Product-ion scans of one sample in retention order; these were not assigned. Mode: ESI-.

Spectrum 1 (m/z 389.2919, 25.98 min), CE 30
59.014	100
61.988	4
143.992	9

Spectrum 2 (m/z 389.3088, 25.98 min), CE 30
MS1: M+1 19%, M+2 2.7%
59.014	100
61.988	4
143.991	9

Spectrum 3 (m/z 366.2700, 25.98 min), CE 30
52.925	11
80.894	12
83.948	11
106.023	11
119.947	73
121.030	100
199.831	12
203.032	54
284.267	54

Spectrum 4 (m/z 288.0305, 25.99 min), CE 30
59.014	100
61.988	2
203.973	16
227.973	16
228.980	4

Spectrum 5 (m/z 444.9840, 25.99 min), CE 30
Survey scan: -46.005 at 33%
59.014	38
116.973	100
182.151	30
224.204	29

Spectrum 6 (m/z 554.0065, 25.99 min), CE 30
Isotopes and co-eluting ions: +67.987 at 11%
61.988	29
70.014	15
72.955	14
74.889	16
126.856	14
143.991	100
349.079	16
472.376	14

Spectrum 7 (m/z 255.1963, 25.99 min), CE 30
158.984	100

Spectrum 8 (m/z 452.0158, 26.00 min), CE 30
61.988	17
119.054	8
121.029	100
141.017	12
143.991	14
206.008	22

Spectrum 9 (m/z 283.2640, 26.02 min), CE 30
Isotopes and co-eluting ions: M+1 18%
118.970	1
119.947	1
283.264	100

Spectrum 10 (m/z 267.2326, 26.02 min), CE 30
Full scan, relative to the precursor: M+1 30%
164.562	11
267.233	100

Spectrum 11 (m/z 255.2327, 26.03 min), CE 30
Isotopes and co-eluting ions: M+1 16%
255.162	1
255.205	3
255.233	100
255.287	1
255.304	1

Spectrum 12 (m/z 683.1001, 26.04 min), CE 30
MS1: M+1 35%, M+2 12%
126.885	70
159.466	100
200.409	71

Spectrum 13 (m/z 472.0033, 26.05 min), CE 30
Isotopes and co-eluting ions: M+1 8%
61.988	32
65.098	9
143.991	100
360.389	10

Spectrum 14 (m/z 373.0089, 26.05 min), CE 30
59.014	45
61.988	100
79.033	15
89.944	13
127.001	47
141.017	26
143.992	33
287.710	15
303.957	14

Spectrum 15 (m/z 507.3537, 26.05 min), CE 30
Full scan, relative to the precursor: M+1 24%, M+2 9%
59.014	100
146.966	43
178.989	33
268.328	30

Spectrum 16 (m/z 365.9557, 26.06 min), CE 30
59.014	16
61.989	8
119.947	28
275.235	6
283.264	100
283.302	9
284.266	24

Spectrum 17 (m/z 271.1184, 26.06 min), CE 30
57.134	68
125.643	82
203.846	69
271.119	100

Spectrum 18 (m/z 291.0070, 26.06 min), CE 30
59.014	16
61.988	100
105.864	5
127.001	18
141.017	10
161.916	5
186.971	5
190.965	5
210.038	5
225.069	5

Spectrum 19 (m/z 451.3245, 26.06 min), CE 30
59.013	9
61.988	18
120.922	9
121.029	100
146.966	21
206.008	17

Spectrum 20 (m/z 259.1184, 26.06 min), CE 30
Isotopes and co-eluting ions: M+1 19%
59.014	45
121.030	100
139.906	27
259.120	64

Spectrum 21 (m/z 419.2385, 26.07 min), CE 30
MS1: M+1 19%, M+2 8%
51.054	30
59.014	46
128.027	34
141.017	53
174.193	37
184.143	35
255.233	100
323.017	39
359.908	34
372.763	31
408.303	31

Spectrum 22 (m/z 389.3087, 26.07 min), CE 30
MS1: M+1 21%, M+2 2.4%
59.014	100
61.988	4
143.991	9

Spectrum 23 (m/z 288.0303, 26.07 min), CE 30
59.014	100
185.962	5
203.973	12
227.973	16
228.982	4

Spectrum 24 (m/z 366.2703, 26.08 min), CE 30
59.014	14
61.988	20
119.947	68
121.030	100
141.018	15
143.991	11
203.032	64
284.268	41
305.985	12
308.973	15

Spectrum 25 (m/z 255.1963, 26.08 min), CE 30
255.164	1
255.204	3
255.233	100

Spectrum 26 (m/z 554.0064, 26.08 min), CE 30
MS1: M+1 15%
84.067	15
143.992	100
270.731	16
276.048	15
312.724	15
412.155	14

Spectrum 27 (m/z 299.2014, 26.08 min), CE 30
55.974	27
59.014	56
98.871	21
217.004	66
248.830	26
299.199	100

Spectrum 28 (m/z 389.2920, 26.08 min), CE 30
59.014	100
61.988	2
143.991	10

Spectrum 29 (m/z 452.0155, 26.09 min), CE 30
61.988	20
100.934	8
121.029	100
141.017	13
192.126	8
206.008	20
220.072	6
242.818	8
298.743	8

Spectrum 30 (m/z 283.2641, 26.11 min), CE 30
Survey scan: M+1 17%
118.970	1
283.264	100

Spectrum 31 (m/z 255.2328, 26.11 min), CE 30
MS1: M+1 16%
255.162	1
255.205	3
255.233	100
255.304	1

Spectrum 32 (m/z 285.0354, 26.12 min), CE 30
59.014	20
121.029	100
124.975	4
141.017	9
203.032	33

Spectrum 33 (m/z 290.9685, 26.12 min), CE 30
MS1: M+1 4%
59.014	13
61.988	100
127.001	19
141.017	9

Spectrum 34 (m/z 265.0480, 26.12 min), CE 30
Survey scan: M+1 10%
121.029	100
239.814	10
260.758	13

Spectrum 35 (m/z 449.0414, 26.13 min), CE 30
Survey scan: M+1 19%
59.014	17
85.016	13
121.029	70
141.017	42
162.836	13
192.239	11
203.032	100
284.266	14

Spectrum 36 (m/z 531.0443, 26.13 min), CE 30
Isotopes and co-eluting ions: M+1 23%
64.078	18
121.030	50
141.017	49
203.033	100
229.074	17
277.826	17
382.820	17

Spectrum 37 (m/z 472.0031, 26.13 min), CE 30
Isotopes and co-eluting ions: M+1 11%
61.988	33
118.867	9
131.868	9
143.992	100

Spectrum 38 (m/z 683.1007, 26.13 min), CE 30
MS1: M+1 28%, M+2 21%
87.738	93
96.964	85
102.804	86
173.005	89
223.162	100

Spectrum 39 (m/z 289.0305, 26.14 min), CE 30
54.934	4
59.014	100
60.017	9
186.963	4
204.974	9
228.975	17

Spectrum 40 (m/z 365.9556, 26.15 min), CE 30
59.014	15
61.988	7
92.939	5
119.947	27
131.935	6
143.136	5
224.755	6
283.264	100
283.302	10
284.269	28

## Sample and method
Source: Caenorhabditis elegans
Instrument: Thermo Orbitrap ID-X Tribrid
Preparation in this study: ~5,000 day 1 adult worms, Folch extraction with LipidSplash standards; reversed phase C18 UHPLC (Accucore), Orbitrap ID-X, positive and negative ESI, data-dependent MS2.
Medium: NGM plates with OP50, 51 mM NaCl
Material: whole worms (day 1 adults)
Time: day 1 adult
Genotype: osm-8(dr170) mutant
Method: negative mode lipidomics, C18
Study: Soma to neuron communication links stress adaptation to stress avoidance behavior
